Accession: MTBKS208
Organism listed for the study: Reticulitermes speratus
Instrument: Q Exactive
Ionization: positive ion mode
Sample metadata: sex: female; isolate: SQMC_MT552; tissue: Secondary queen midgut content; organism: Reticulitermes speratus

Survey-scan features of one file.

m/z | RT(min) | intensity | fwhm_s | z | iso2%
784.6668 | 37.04 | 2.5e4 | 23 | - | -
701.5967 | 37.07 | 1.3e5 | 21 | 1 | -
853.3787 | 37.07 | 5.7e4 | 12 | 1 | -
724.6444 | 37.07 | 5.0e4 | 10 | 1 | -
576.5351 | 37.07 | 3.7e4 | 11 | - | -
311.2576 | 37.07 | 3.3e4 | 27 | - | -
817.5952 | 37.07 | 2.4e4 | 21 | - | -
723.5775 | 37.07 | 2.4e4 | 19 | - | -
224.9562 | 37.07 | 2.2e4 | 52 | - | -
562.5562 | 37.11 | 1.3e5 | 11 | 1 | -
741.5643 | 37.11 | 8.2e4 | 32 | 1 | -
819.5962 | 37.11 | 5.8e4 | 40 | - | -
360.9906 | 37.11 | 4.5e4 | 17 | - | -
482.4053 | 37.11 | 4.3e4 | 157 | - | -
708.5778 | 37.11 | 3.2e4 | 25 | - | -
656.4731 | 37.11 | 3.1e4 | 10 | - | -
293.8841 | 37.11 | 2.5e4 | 23 | - | -
307.2559 | 37.11 | 2.5e4 | 30 | - | -
304.2715 | 37.11 | 2.4e4 | 14 | - | -
572.5249 | 37.15 | 1.0e5 | 13 | 1 | -
650.5361 | 37.15 | 9.0e4 | 17 | 1 | -
548.5404 | 37.15 | 8.7e4 | 23 | 1 | -
774.5387 | 37.15 | 8.4e4 | 11 | 1 | -
814.5278 | 37.15 | 7.0e4 | 9 | - | -
577.4804 | 37.15 | 5.1e4 | 13 | - | -
759.5422 | 37.15 | 4.1e4 | 30 | - | -
447.2306 | 37.15 | 2.5e4 | 21 | - | -
238.9071 | 37.15 | 2.2e4 | 25 | - | -
593.4548 | 37.18 | 1.1e5 | 13 | 1 | -
756.6341 | 37.18 | 8.4e4 | 31 | 1 | -
836.5102 | 37.18 | 4.3e4 | 9 | - | -
757.5934 | 37.18 | 3.8e4 | 15 | - | -
728.6040 | 37.18 | 3.4e4 | 17 | - | -
333.9743 | 37.18 | 2.8e4 | 186 | - | -
337.1962 | 37.18 | 2.4e4 | 29 | - | -
269.1745 | 37.18 | 2.3e4 | 17 | - | -
590.5518 | 37.23 | 7.9e4 | 11 | 1 | -
778.6215 | 37.23 | 4.5e4 | 15 | - | -
874.6943 | 37.23 | 3.4e4 | 50 | - | -
343.1642 | 37.23 | 3.1e4 | 39 | - | -
804.4902 | 37.23 | 2.6e4 | 11 | - | -
237.1120 | 37.23 | 2.5e4 | 89 | - | -
773.6552 | 37.23 | 2.4e4 | 11 | - | -
868.4794 | 37.26 | 1.2e5 | 8 | 1 | -
822.4822 | 37.26 | 1.2e5 | 13 | 1 | -
846.4958 | 37.26 | 1.1e5 | 8 | - | -
605.5511 | 37.26 | 1.1e5 | 11 | 1 | -
762.6261 | 37.26 | 1.0e5 | 23 | 1 | -
852.5061 | 37.26 | 8.3e4 | 15 | 1 | -
845.4915 | 37.26 | 7.6e4 | 11 | - | -
802.4901 | 37.26 | 5.8e4 | 13 | - | -
927.5269 | 37.26 | 5.3e4 | 8 | - | -
573.4443 | 37.26 | 5.3e4 | 8 | - | -
560.5406 | 37.26 | 5.2e4 | 15 | - | -
874.4960 | 37.26 | 4.8e4 | 8 | - | -
820.6005 | 37.26 | 3.8e4 | 17 | - | -
894.6154 | 37.26 | 3.7e4 | 52 | - | -
658.5108 | 37.26 | 3.2e4 | 109 | - | -
858.6673 | 37.26 | 2.7e4 | 16 | - | -
251.0001 | 37.26 | 2.7e4 | 58 | - | -
350.0602 | 37.26 | 2.5e4 | 27 | - | -
890.4669 | 37.26 | 2.4e4 | 11 | - | -
249.2060 | 37.26 | 2.4e4 | 85 | - | -
818.5942 | 37.26 | 2.1e4 | 15 | - | -
313.2733 | 37.29 | 5.4e4 | 12 | - | -
716.5578 | 37.29 | 4.0e4 | 33 | - | -
877.6398 | 37.29 | 3.0e4 | 19 | - | -
476.3068 | 37.29 | 2.6e4 | 139 | - | -
697.2274 | 37.29 | 2.3e4 | 23 | - | -
335.2215 | 37.29 | 2.2e4 | 29 | - | -
665.4541 | 37.33 | 1.1e5 | 10 | 1 | -
754.6196 | 37.33 | 1.0e5 | 14 | 1 | -
644.5236 | 37.33 | 9.2e4 | 22 | 1 | -
742.6199 | 37.33 | 7.7e4 | 17 | 1 | -
763.5492 | 37.33 | 7.1e4 | 10 | 1 | -
783.5543 | 37.33 | 7.0e4 | 19 | - | -
677.4668 | 37.33 | 4.6e4 | 19 | - | -
921.6438 | 37.33 | 4.3e4 | 50 | - | -
568.5666 | 37.33 | 4.0e4 | 8 | - | -
717.5637 | 37.33 | 3.9e4 | 8 | - | -
639.5757 | 37.33 | 3.5e4 | 19 | - | -
722.5935 | 37.33 | 3.4e4 | 25 | - | -
593.5143 | 37.33 | 2.9e4 | 21 | - | -
271.2267 | 37.33 | 2.5e4 | 34 | - | -
251.1641 | 37.33 | 2.5e4 | 41 | - | -
627.4973 | 37.36 | 9.4e4 | 10 | - | -
575.5029 | 37.36 | 6.2e4 | 29 | 1 | -
1222.3450 | 37.36 | 5.4e4 | 8 | - | -
626.4905 | 37.36 | 4.9e4 | 8 | - | -
605.5033 | 37.36 | 4.4e4 | 12 | - | -
626.5726 | 37.36 | 4.1e4 | 8 | - | -
380.0166 | 37.36 | 2.8e4 | 43 | - | -
649.4808 | 37.36 | 2.4e4 | 10 | - | -
563.5034 | 37.39 | 5.0e4 | 10 | - | -
1221.3470 | 37.39 | 3.9e4 | 8 | - | -
299.2577 | 37.39 | 3.5e4 | 16 | - | -
843.6665 | 37.39 | 3.3e4 | 14 | - | -
310.9774 | 37.39 | 2.5e4 | 92 | - | -
845.6124 | 37.43 | 1.1e5 | 20 | 1 | -
863.5896 | 37.43 | 8.2e4 | 21 | - | -
